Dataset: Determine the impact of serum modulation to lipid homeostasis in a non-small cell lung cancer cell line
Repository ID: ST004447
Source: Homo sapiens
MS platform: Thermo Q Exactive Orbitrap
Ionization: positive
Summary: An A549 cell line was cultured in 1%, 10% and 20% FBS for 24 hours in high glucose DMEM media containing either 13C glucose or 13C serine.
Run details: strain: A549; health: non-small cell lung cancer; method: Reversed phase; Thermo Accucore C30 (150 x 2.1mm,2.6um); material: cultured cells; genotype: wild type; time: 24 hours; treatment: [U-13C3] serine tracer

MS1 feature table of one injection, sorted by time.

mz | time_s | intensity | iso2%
840.587 | 1084 | 1.4e5 | -
371.326 | 1084 | 1.2e5 | -
318.190 | 1084 | 1.1e5 | -
394.196 | 1084 | 1.1e5 | -
508.282 | 1084 | 1.0e5 | -
753.544 | 1084 | 9.8e4 | -
465.428 | 1084 | 9.8e4 | -
1339.779 | 1085 | 5.7e5 | 25
795.597 | 1085 | 3.3e5 | -
776.596 | 1085 | 2.0e5 | -
826.508 | 1085 | 2.0e5 | -
633.523 | 1085 | 1.9e5 | -
778.536 | 1085 | 1.7e5 | -
906.671 | 1085 | 1.4e5 | -
833.585 | 1085 | 4.9e5 | -
790.588 | 1085 | 1.7e5 | -
590.228 | 1085 | 1.4e5 | -
283.069 | 1085 | 1.3e5 | -
739.543 | 1086 | 4.4e5 | -
670.186 | 1086 | 3.7e5 | 39
672.540 | 1086 | 1.5e5 | -
373.097 | 1086 | 1.3e5 | -
644.493 | 1086 | 8.5e4 | -
1152.320 | 1087 | 2.2e5 | -
853.528 | 1087 | 1.5e5 | -
736.542 | 1087 | 5.3e5 | -
819.528 | 1087 | 3.0e5 | -
587.272 | 1087 | 2.0e5 | -
667.448 | 1087 | 2.0e5 | -
1379.004 | 1087 | 1.7e5 | -
698.358 | 1087 | 1.7e5 | -
894.255 | 1087 | 1.6e5 | -
836.537 | 1087 | 1.5e5 | -
779.594 | 1087 | 1.5e5 | -
342.107 | 1087 | 1.4e5 | -
821.612 | 1087 | 1.2e5 | -
1041.684 | 1087 | 1.1e5 | -
646.581 | 1088 | 4.8e5 | -
745.547 | 1088 | 4.7e5 | -
1347.879 | 1088 | 3.3e5 | 50
726.462 | 1088 | 3.3e5 | -
731.492 | 1088 | 2.7e5 | -
383.140 | 1088 | 2.5e5 | -
1326.898 | 1088 | 2.4e5 | -
495.239 | 1088 | 1.6e5 | -
888.442 | 1088 | 1.6e5 | -
424.362 | 1088 | 1.2e5 | -
322.174 | 1088 | 1.1e5 | -
744.580 | 1088 | 6.4e5 | -
1000.786 | 1088 | 5.4e5 | 25
629.550 | 1088 | 2.4e5 | -
251.046 | 1088 | 2.4e5 | -
873.621 | 1088 | 2.3e5 | -
912.285 | 1088 | 1.8e5 | -
233.036 | 1088 | 1.7e5 | -
1394.996 | 1088 | 1.6e5 | -
858.278 | 1088 | 1.5e5 | -
387.135 | 1088 | 1.4e5 | -
522.203 | 1088 | 1.2e5 | -
889.580 | 1088 | 1.1e5 | -
930.605 | 1089 | 4.0e5 | -
439.202 | 1089 | 3.1e5 | -
648.495 | 1089 | 2.8e5 | -
778.588 | 1089 | 2.2e5 | -
762.559 | 1089 | 2.1e5 | -
694.495 | 1089 | 1.9e5 | -
736.607 | 1089 | 1.8e5 | -
722.526 | 1089 | 1.8e5 | -
737.611 | 1089 | 1.4e5 | -
341.099 | 1089 | 1.4e5 | -
833.544 | 1089 | 1.1e5 | -
818.569 | 1089 | 3.2e5 | -
769.583 | 1089 | 2.9e5 | -
647.584 | 1089 | 2.2e5 | -
984.622 | 1089 | 1.8e5 | -
727.465 | 1089 | 1.6e5 | -
1074.305 | 1089 | 1.2e5 | -
443.340 | 1089 | 1.2e5 | -
420.222 | 1089 | 1.1e5 | -
999.288 | 1089 | 1.0e5 | -
275.257 | 1089 | 9.1e4 | -
911.282 | 1090 | 3.7e5 | -
712.337 | 1090 | 1.9e5 | -
810.502 | 1090 | 1.8e5 | 95
561.560 | 1090 | 1.1e5 | -
707.491 | 1091 | 2.0e5 | -
703.213 | 1091 | 1.9e5 | -
680.654 | 1091 | 1.5e5 | -
1325.898 | 1091 | 1.3e5 | -
793.556 | 1091 | 4.8e5 | -
848.612 | 1091 | 2.7e5 | -
563.503 | 1091 | 1.9e5 | -
650.643 | 1091 | 1.9e5 | -
1355.004 | 1091 | 1.4e5 | -
580.602 | 1092 | 4.3e5 | -
535.433 | 1092 | 3.9e5 | -
752.519 | 1092 | 1.9e5 | -
366.372 | 1092 | 9.4e4 | -
615.568 | 1092 | 9.3e4 | -
568.534 | 1092 | 3.5e5 | -
